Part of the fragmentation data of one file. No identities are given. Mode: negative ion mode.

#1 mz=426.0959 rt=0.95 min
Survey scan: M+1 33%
strong (>30%): 80.918 408.211 122.976
medium (5-30%): 318.169 346.028 78.920 79.957 119.973 124.001 180.842 182.819 194.009 280.064 300.230 302.076 319.177 324.076 344.065 82.963 91.058 112.006 122.063 141.046 165.007 166.022 184.132 184.821 185.014 266.087 282.045 299.041 301.898 304.865 305.039 308.043 318.038

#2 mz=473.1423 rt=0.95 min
strong (>30%): 119.978 80.915
medium (5-30%): 78.919 408.225 426.088 429.075 79.960 122.961 153.975 255.225 275.026 369.120 371.097 391.111 391.258 399.229 411.288 89.964 96.013 143.081 152.993 177.867 179.870 180.838 225.153 230.046 233.047 269.064 354.761 363.904 374.850 379.054 386.406 389.043 393.064 393.245

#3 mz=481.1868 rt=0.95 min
strong (>30%): 78.918
medium (5-30%): 80.916 122.973 119.984 162.845
weak (<5%): 96.961 124.977 153.979 163.029 240.982 333.073 379.011 379.238 401.154 419.250 437.221 449.176 473.120

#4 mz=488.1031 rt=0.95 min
strong (>30%): 78.919 80.916
medium (5-30%): 119.979 122.975 96.963 342.087 384.048 79.962 158.842 180.818 182.834 221.880 242.853 282.735 320.049 364.048 368.076 368.224 370.025 386.130 407.924 408.157 444.106
weak (<5%): 123.980 126.903 135.035 140.983 148.075 150.020 357.071 359.187 360.979 364.998 367.203 370.209 380.089

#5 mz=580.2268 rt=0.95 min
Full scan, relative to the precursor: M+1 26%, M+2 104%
strong (>30%): 78.919
medium (5-30%): 470.263

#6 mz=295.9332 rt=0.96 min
strong (>30%): 124.007 194.013
medium (5-30%): 80.963 78.918 188.074 79.957 161.062 121.993 226.059 106.983 133.990 150.020 160.082

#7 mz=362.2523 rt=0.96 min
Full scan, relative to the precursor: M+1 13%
strong (>30%): 78.918 80.964 124.005 79.960 96.965 188.074 194.009
medium (5-30%): 106.987 119.976 122.973 136.002 174.032 217.036 224.029 248.040 302.096 318.048 318.216 332.225 344.018 96.005 98.949 114.022 118.965 122.001 152.070 161.058 244.901 246.043 249.086 250.103 255.065 260.054 264.090 274.059 276.091

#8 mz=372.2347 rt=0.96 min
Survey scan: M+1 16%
strong (>30%): 300.230 78.918 175.871 177.872
medium (5-30%): 41.998 91.057 80.916 158.844 160.839 129.054 196.174 264.124 362.233 58.028 79.962 95.952 119.968 124.008 150.018 202.020 203.024 208.156 218.041 247.027 248.062 274.043 328.231 59.011 127.998 133.995 135.063 228.060 235.083 237.166 249.081 250.018

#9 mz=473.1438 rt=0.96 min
strong (>30%): 119.974 80.916
medium (5-30%): 300.233 78.923 79.953 255.997 371.034 372.066 429.084 122.979 163.015 278.092 280.235 373.035 391.191 393.156 429.221 445.004
weak (<5%): 45.994 174.029 175.074 176.035 196.172 296.064 299.050 300.048 303.255 304.038 311.171 313.969 327.190 329.112 331.106 337.022 346.080 357.317

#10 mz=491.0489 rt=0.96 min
strong (>30%): 78.919 429.017 80.914 119.970 122.978 177.015 182.824 205.015 241.012 255.997 296.052 367.219 385.023 445.001 447.028
medium (5-30%): 112.979 180.818 202.996 217.013 229.005 230.021 245.008 259.035 271.020 283.018 297.000 299.014 347.030 363.027 371.013 401.039 411.066 419.057 435.049 463.023 473.019

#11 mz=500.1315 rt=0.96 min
strong (>30%): 470.257 78.920
medium (5-30%): 299.167 80.918 115.053 122.971 226.886 281.161 296.059 307.262 327.198 353.212 356.205 371.216 376.070 396.179 420.015 420.153 429.008 438.250 491.067 79.957 370.039 373.119 374.260 379.071 380.045 387.138 393.217 401.042 417.008 418.154 421.999 437.232 438.444 440.246

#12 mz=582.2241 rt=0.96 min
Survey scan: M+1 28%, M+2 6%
strong (>30%): 80.916
medium (5-30%): 470.260 78.918

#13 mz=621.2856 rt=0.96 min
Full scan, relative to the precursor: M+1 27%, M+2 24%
strong (>30%): 119.974
weak (<5%): 80.919

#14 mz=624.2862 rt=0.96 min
strong (>30%): 122.975
medium (5-30%): 79.957
weak (<5%): 119.976 94.980 121.975

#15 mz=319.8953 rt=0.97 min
strong (>30%): 42.000 80.916 79.956 96.977 106.037 122.975 135.974 149.982 150.091 194.015 218.028
medium (5-30%): 78.926 124.008 124.971 195.966 212.065 216.024 222.003 230.051 239.947 302.064 59.013 61.987 71.052 92.050 94.975 99.008 107.048 108.013 110.022 119.979 202.030 210.068 213.019 228.047 232.020

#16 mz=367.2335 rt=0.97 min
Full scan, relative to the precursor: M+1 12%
strong (>30%): 94.982 78.921 80.919 349.206 59.014 119.976
medium (5-30%): 79.962 122.976 124.010 259.064 265.137 320.114 84.963 89.021 99.005 107.851 127.053 129.025 134.979 136.993 145.046 153.984 156.087 158.962 159.124 184.041 195.076 196.017 204.026 217.121 218.116 231.101 270.065 275.168 278.117 282.288

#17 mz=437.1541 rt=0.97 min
strong (>30%): 80.916 78.916
medium (5-30%): 162.839 367.198 119.976 129.052 135.032 182.822 194.011 277.073 333.055 356.805
weak (<5%): 79.959 113.021 122.970 124.002 242.853 256.997 269.094 269.251 284.996 301.222 311.176 313.006 355.150 357.132 392.983 393.198 419.137

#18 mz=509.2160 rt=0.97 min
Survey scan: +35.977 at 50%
strong (>30%): 80.915 78.916 122.976
medium (5-30%): 153.981 119.984 129.059 140.981 182.817 200.065 240.995 243.982 314.071 324.069 381.227 385.084 399.215 405.107 429.148 437.232 449.134 481.011 355.188 359.110 361.858 362.193 363.242 366.070 367.866 372.039 372.177 373.094 383.032 384.097 388.076 391.269 393.214

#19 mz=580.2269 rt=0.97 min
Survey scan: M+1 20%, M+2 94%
strong (>30%): 78.918
medium (5-30%): 470.263

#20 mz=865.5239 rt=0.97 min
strong (>30%): 78.919 470.281 473.679
medium (5-30%): 373.765 500.275 572.635 574.641 580.193 80.916 371.782 375.781 471.708 474.713 475.651 765.536 767.563 768.505 770.525 116.928 119.976 194.013 226.877 240.051 299.174 568.677 569.710 570.653 578.400 580.430 592.641 601.073 653.042 655.256 667.674 668.615 669.578

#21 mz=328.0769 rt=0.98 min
strong (>30%): 122.975 80.916 78.923 230.040
medium (5-30%): 42.001 46.997 64.971 79.962 94.984 99.008 121.990 124.008 176.111 182.826 184.829 203.012 204.032 208.166 248.024 106.980 113.034 116.006 120.988 129.054 137.026 145.021 207.012 220.096 233.096 238.191 241.111 243.004 245.962 246.096 256.038 258.039

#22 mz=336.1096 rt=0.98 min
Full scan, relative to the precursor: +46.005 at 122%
strong (>30%): 78.916
medium (5-30%): 290.105 136.008 254.054 272.106 309.060 79.956 80.969 81.952 124.008 125.996 149.131 153.993 169.079 231.019 232.041 236.142 256.031 276.089 328.055 212.032 212.997 218.012 221.989 228.077 229.914 234.043 235.046 236.012 238.159 247.038 248.022 254.265 262.068 263.300 264.039

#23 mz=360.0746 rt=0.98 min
strong (>30%): 96.965 106.983 80.964 129.055 78.919 79.959 124.007 140.986 248.078 300.006 333.186
medium (5-30%): 42.001 44.998 86.028 119.978 122.978 149.991 152.981 164.047 165.006 176.055 194.070 209.073 252.062 254.939 262.052 279.868 280.104 294.051 296.093 302.059 316.129 332.120 340.210 342.037 253.051

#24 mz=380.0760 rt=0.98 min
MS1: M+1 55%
strong (>30%): 78.921 80.918 106.975 79.953 122.979 272.074 282.045 360.051
medium (5-30%): 59.011 61.988 124.005 129.046 153.975 185.012 194.023 229.061 233.019 275.975 278.024 298.079 316.089 336.081 84.968 89.029 96.042 119.982 122.004 256.036 260.022 269.048 274.071 284.081 290.033 296.103 299.943 300.077

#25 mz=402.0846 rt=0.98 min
strong (>30%): 78.916
medium (5-30%): 80.915 124.008 207.898 160.842 184.823 194.007 203.902 205.893 380.056
weak (<5%): 119.970 122.978 155.048 158.847 162.837 177.859 180.835 236.012 242.884 247.012 256.063 278.049 281.057 298.052 329.985 344.088

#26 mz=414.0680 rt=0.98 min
strong (>30%): 80.918 78.919
medium (5-30%): 122.975 79.960 124.010 202.898 396.146 412.118
weak (<5%): 96.956 106.991 119.971 120.980 121.970 163.040 190.008 194.017 202.032 230.044 259.015 296.049 310.037 312.154 332.092 87.022 94.976 126.901 129.054 180.823 290.107 301.156 301.893 302.096 305.046 306.090 306.917 314.116

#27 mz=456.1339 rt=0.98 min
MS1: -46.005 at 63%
strong (>30%): 80.915
medium (5-30%): 78.916 129.054 79.955 119.978 121.993 122.979 124.008 165.015 194.015 332.089 336.037 352.056 414.052 414.158 438.114
weak (<5%): 96.970 124.954 126.010 152.993 303.079 304.104 314.043 326.266 329.990 331.956 340.674 346.957 348.164 354.068 358.046 368.297 370.082 375.326 376.026 376.132

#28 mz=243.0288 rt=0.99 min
strong (>30%): 80.914 78.918 96.957 122.975 79.957
medium (5-30%): 182.999 138.969 140.983 91.055 121.970 164.989 59.014 94.984 129.055
weak (<5%): 44.999 81.951 85.025 89.023 98.957 99.928 119.973 124.005 124.985 127.034 135.009 159.012 162.999 225.006 42.000 65.016 75.020 93.972 109.033 115.035 117.008 119.053

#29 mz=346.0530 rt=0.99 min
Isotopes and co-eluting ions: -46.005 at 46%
strong (>30%): 319.169 80.916 79.956 124.002 194.017
medium (5-30%): 78.916 106.980 122.975 174.057 203.030 242.050 266.064 82.964 94.982 110.020 119.967 195.038 222.070 223.970 244.015 282.064 286.026 288.093 219.019 220.131 221.962 231.043 236.077 238.050 246.021 255.925 258.113 269.020 274.087 283.146 285.219

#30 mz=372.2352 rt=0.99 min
strong (>30%): 300.235 78.919
medium (5-30%): 80.918 124.004 42.001 58.031 91.058 175.867 194.011 196.168 208.164 247.016 264.126 346.036 79.961 106.977 121.988 122.975 129.057 160.849 177.861 221.058 248.033 260.033 268.030 290.081 292.085 298.215 328.231 345.150
weak (<5%): 61.988 158.842 161.096 272.215 274.066 275.207

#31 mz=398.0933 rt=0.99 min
strong (>30%): 80.916 78.919
medium (5-30%): 296.057 124.008 119.976 122.975 194.007 300.242 338.036 372.053

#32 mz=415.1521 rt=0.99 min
strong (>30%): 80.915 78.919
medium (5-30%): 122.975 311.156
weak (<5%): 96.957 124.005

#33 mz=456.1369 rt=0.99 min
strong (>30%): 80.914 122.973
medium (5-30%): 78.918 79.957 94.978 124.007 352.061 91.059 106.975 119.978 130.063 182.826 203.006 330.194 331.987 415.039 424.080 274.034 280.118 294.089 298.106 299.121 300.189 302.076 311.169 312.178 315.192 317.019 317.988 325.076 326.266 327.050 333.130 334.012 355.299 374.162

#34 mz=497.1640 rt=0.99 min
strong (>30%): 80.915 304.234 303.238 497.162
medium (5-30%): 78.923 119.979 192.006 260.242 373.092 456.205 91.055 96.959 122.976 123.986 124.973 152.997 153.977 210.013 259.243 330.013 351.036 370.004 395.246 417.080 456.082 349.960 352.051 353.191 354.105 356.250 357.171 372.845 376.860 379.235 390.094 393.022

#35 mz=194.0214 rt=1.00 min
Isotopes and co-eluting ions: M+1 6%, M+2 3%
strong (>30%): 124.009 79.959 80.967
medium (5-30%): 106.981 86.029 42.000
weak (<5%): 121.992

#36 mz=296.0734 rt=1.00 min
strong (>30%): 124.009 80.965 188.072 79.957
medium (5-30%): 194.012 161.062 226.059 150.020 78.915 121.992 96.963 106.983 133.992 160.081
weak (<5%): 114.020 125.007 42.001 91.057 96.010 116.051 117.068 118.061 122.976 205.009

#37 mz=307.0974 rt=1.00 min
strong (>30%): 80.918
medium (5-30%): 78.919

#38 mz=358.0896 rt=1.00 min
strong (>30%): 286.222 80.967 42.002 78.918 79.960 106.987 119.975 122.972 124.010 129.054 194.017 278.071
medium (5-30%): 59.016 91.056 94.983 96.960 130.054 149.989 164.014 204.022 232.031 250.034 256.000 264.074 265.052 276.066 283.028 314.131 319.999 84.095 86.034 90.015 98.020 100.934 121.972 253.206

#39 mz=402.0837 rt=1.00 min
strong (>30%): 78.919 80.917 358.075
medium (5-30%): 344.068 91.061 122.975 124.012 184.825 194.008 294.138 61.988 79.950 96.960 107.047 119.968 129.059 153.977 160.837 200.911 205.914 239.038 256.155 278.050 298.031 300.070 304.066 313.021 318.116 320.157 322.111 330.121 375.142 102.930 136.012 139.081 280.975

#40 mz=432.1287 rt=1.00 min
strong (>30%): 78.918
medium (5-30%): 80.918 158.840 129.056 96.964 119.976 124.005
weak (<5%): 61.990 79.955 122.984 150.007 182.813 261.002 284.064 286.053 308.034 322.056 324.036 328.061 330.105 334.088 352.080 360.011 414.058 65.998 72.995 124.978 136.010 137.022 139.008 142.962 282.055 283.078 292.102 296.062 297.069

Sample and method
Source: Haliotis discus hannai
MS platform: ABI Sciex 5600 TripleTOF
Sample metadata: treatment: 31 °C acute heat for 3 hours; method: negative ion mode, HILIC; material: hepatopancreas; acclimation: 30 °C for 62 days; heat exposure: group H exposure to 31°C for 3hours; chromatography: HILIC; Acquity UPLC BEH Amide (100 x 2.1mm, 1.7µm)
Study: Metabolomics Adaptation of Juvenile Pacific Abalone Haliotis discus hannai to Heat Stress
